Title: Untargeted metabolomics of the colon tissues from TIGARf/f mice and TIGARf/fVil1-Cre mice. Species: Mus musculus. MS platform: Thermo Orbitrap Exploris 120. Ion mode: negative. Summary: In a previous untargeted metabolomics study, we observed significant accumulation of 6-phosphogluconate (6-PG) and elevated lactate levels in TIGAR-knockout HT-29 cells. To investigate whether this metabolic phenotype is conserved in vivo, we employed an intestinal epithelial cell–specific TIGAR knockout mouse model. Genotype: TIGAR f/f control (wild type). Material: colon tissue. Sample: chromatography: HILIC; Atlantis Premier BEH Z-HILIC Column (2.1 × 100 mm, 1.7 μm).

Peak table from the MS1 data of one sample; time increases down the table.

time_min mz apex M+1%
3.55 293.1758 3.8e5 -
3.55 195.9058 3.8e5 -
3.55 203.0674 3.8e5 -
3.55 576.5652 3.7e5 -
3.55 295.1299 3.7e5 -
3.55 444.6734 3.6e5 -
3.55 135.8948 1.3e6 -
3.55 87.0451 1.1e6 -
3.55 208.9858 8.4e5 -
3.55 112.9881 7.4e5 -
3.55 145.0143 6.8e5 -
3.55 114.9195 6.7e5 -
3.55 145.0619 6.3e5 -
3.55 161.0092 5.3e5 -
3.55 127.0513 5.3e5 -
3.55 146.9659 7.8e5 -
3.55 153.8686 7.4e5 -
3.56 103.0401 8.6e5 -
3.56 199.8050 7.7e5 -
3.56 201.0255 6.1e5 -
3.56 283.2643 5.6e5 -
3.56 155.8656 4.8e5 -
3.56 121.9441 3.5e5 -
3.56 195.8108 8.9e5 -
3.56 111.0200 5.9e5 -
3.56 209.9490 4.7e5 -
3.57 102.0561 2.0e6 -
3.57 87.0452 1.5e6 -
3.57 83.0251 7.5e5 -
3.57 85.0043 7.3e5 -
3.57 112.0517 4.9e5 -
3.58 302.0729 3.8e5 -
3.59 119.9470 1.0e6 -
3.59 88.0404 6.8e5 -
3.59 116.0717 6.8e5 -
3.59 111.0200 1.3e6 -
3.60 142.9986 7.0e5 -
3.60 146.9660 2.9e6 -
3.60 90.0278 6.7e5 -
3.60 135.0313 6.4e5 -
3.60 85.0043 5.4e5 -
3.60 168.9894 8.8e5 -
3.60 103.0402 7.0e5 -
3.60 87.0088 3.6e5 -
3.61 173.0091 8.0e5 -
3.61 99.0088 6.2e5 -
3.61 126.9051 3.5e5 -
3.62 217.0030 6.5e5 -
3.62 99.0088 5.4e5 -
3.62 372.0291 3.4e5 12
3.63 287.0521 1.8e6 14
3.63 116.0717 6.1e5 -
3.63 168.9893 8.5e5 -
3.63 185.0220 4.9e5 6
3.64 112.9225 8.5e5 -
3.65 112.0517 5.3e5 -
3.65 105.0193 4.7e5 -
3.65 74.0247 4.2e5 -
3.65 116.9725 4.0e5 -
3.65 143.9914 3.3e5 -
3.65 168.9894 8.8e5 -
3.66 215.0328 8.4e5 7
3.66 142.9986 8.1e5 -
3.66 367.1048 6.1e5 11
3.66 102.0561 4.0e5 -
3.67 105.0193 1.8e6 3
3.67 103.0037 1.1e6 -
3.67 163.0248 5.5e5 6
3.67 75.0088 4.8e5 -
3.67 85.0043 8.3e5 -
3.67 179.0561 6.6e5 8
3.67 103.0401 6.5e5 -
3.67 116.0717 5.7e5 -
3.67 112.0517 5.5e5 -
3.67 135.0313 4.6e5 -
3.67 126.9051 3.5e5 -
3.68 156.9908 3.4e6 18
3.68 83.0251 1.2e6 -
3.68 185.0220 6.6e5 -
3.68 71.0139 6.2e5 -
3.68 134.0473 4.6e5 10
3.68 85.0295 4.1e5 -
3.68 119.0170 3.3e5 -
3.68 164.0717 3.3e5 -
3.68 187.1088 2.8e6 8
3.68 217.1194 1.5e6 10
3.68 510.1827 1.3e6 24
3.68 221.0307 4.9e5 -
3.69 112.9225 6.7e5 -
3.69 320.9971 5.1e5 8
3.69 159.9654 4.3e5 -
3.69 102.0561 3.8e5 -
3.70 90.0278 5.3e5 -
3.71 435.9510 3.8e5 -
3.71 88.0404 6.7e5 -
3.71 632.8997 6.2e5 -
3.72 532.9248 1.5e6 -
3.72 187.0014 7.2e5 -
3.73 132.9464 1.2e6 -
3.73 426.8771 6.3e5 -
3.73 159.9922 4.4e5 -
3.74 328.9005 8.8e5 -
3.74 980.7414 7.7e5 -
3.74 826.8560 6.2e5 27
3.74 622.8313 4.8e5 -
3.74 624.8289 4.1e5 -
3.74 946.8020 3.8e5 -
3.74 257.9693 4.4e5 -
3.74 134.9434 3.8e5 -
3.75 338.9285 7.9e5 -
3.75 436.9059 7.9e5 -
3.75 382.9550 4.9e5 -
3.75 526.8519 3.4e5 -
3.75 1038.7832 2.8e6 39
3.75 356.9405 1.8e6 13
3.75 201.0710 1.3e6 -
3.75 142.9752 8.8e5 -
3.75 982.7399 5.8e5 -
3.75 632.8600 5.4e5 -
3.75 330.8979 5.4e5 -
3.75 720.8084 5.3e5 -
3.75 730.8771 4.6e5 -
3.75 534.8833 3.9e5 -
3.75 730.8370 3.4e5 -
3.76 203.0866 2.6e6 -
3.76 846.8260 2.5e6 22
3.76 454.9172 2.1e6 19
3.76 408.9109 6.8e5 -
3.76 93.6484 6.8e5 -
3.76 524.8543 4.9e5 -
3.76 428.8746 4.4e5 -
3.76 433.9062 3.9e5 -
3.76 71.8755 2.3e6 -
3.76 552.8943 2.0e6 14
3.76 82.7619 1.3e6 -
3.76 72.0975 1.0e6 -
3.76 82.9839 6.1e5 -
3.76 991.7939 4.9e5 -
3.76 203.0740 4.5e5 -
3.76 828.8544 3.6e5 -
3.76 990.7942 3.4e5 -
3.77 650.8716 3.5e6 23
3.77 748.8489 2.9e6 18
3.77 255.9712 2.6e6 19
3.77 944.8029 1.9e6 19
3.77 139.9756 7.0e5 -
3.77 604.8654 5.0e5 -
3.77 1040.7816 2.0e6 34
3.77 335.9296 5.0e5 -
3.77 886.7619 3.6e5 -
3.78 686.8109 1.4e6 -
3.78 158.9951 1.8e6 -
3.78 506.8881 5.1e5 -
3.78 112.9225 4.6e5 -
3.79 784.7880 1.1e6 24
3.79 882.7646 1.0e6 -
3.79 310.9344 5.7e5 -
3.79 884.7631 7.1e5 -
3.79 590.8320 4.6e5 -
3.80 786.7861 8.1e5 -
3.80 588.8340 7.6e5 -
3.80 156.9875 6.5e5 -
3.80 434.9476 2.5e6 -
3.80 630.9019 1.4e6 -
3.80 688.8089 7.4e5 -
3.81 728.8790 1.2e6 -
3.81 436.9455 6.1e5 -
3.81 337.9744 3.8e5 -
3.81 103.0037 5.1e5 -
3.82 534.9226 3.9e5 -
3.82 336.9710 3.2e6 -
3.82 238.9939 2.0e6 7
3.82 338.9685 5.4e5 -
3.83 105.0193 7.0e5 -
3.83 163.0248 4.9e5 -
3.83 158.9953 3.7e5 -
3.84 168.9894 8.4e5 -
3.84 102.0561 4.2e5 -
3.86 114.0561 5.3e5 -
3.86 217.0030 4.2e5 -
3.87 201.1245 3.8e5 -
3.88 320.9971 4.9e5 13
3.88 159.9654 3.9e5 -
3.88 132.0666 3.6e5 -
3.88 105.0194 7.3e5 -
3.88 75.0088 7.3e5 -
3.88 83.0251 5.1e5 -
3.88 88.0404 4.8e5 -
3.89 143.0350 6.3e5 -
3.89 163.0248 6.2e5 -
3.89 166.0291 5.1e5 -
3.89 125.0179 4.5e5 -
3.90 146.0823 5.4e5 -
3.90 173.0932 1.3e6 -
3.90 99.0084 6.0e5 -
3.91 145.0142 5.4e5 -
3.91 99.0087 7.4e5 -
3.92 168.9894 9.1e5 -
3.92 166.0292 6.6e5 6
3.92 75.0088 1.6e6 -
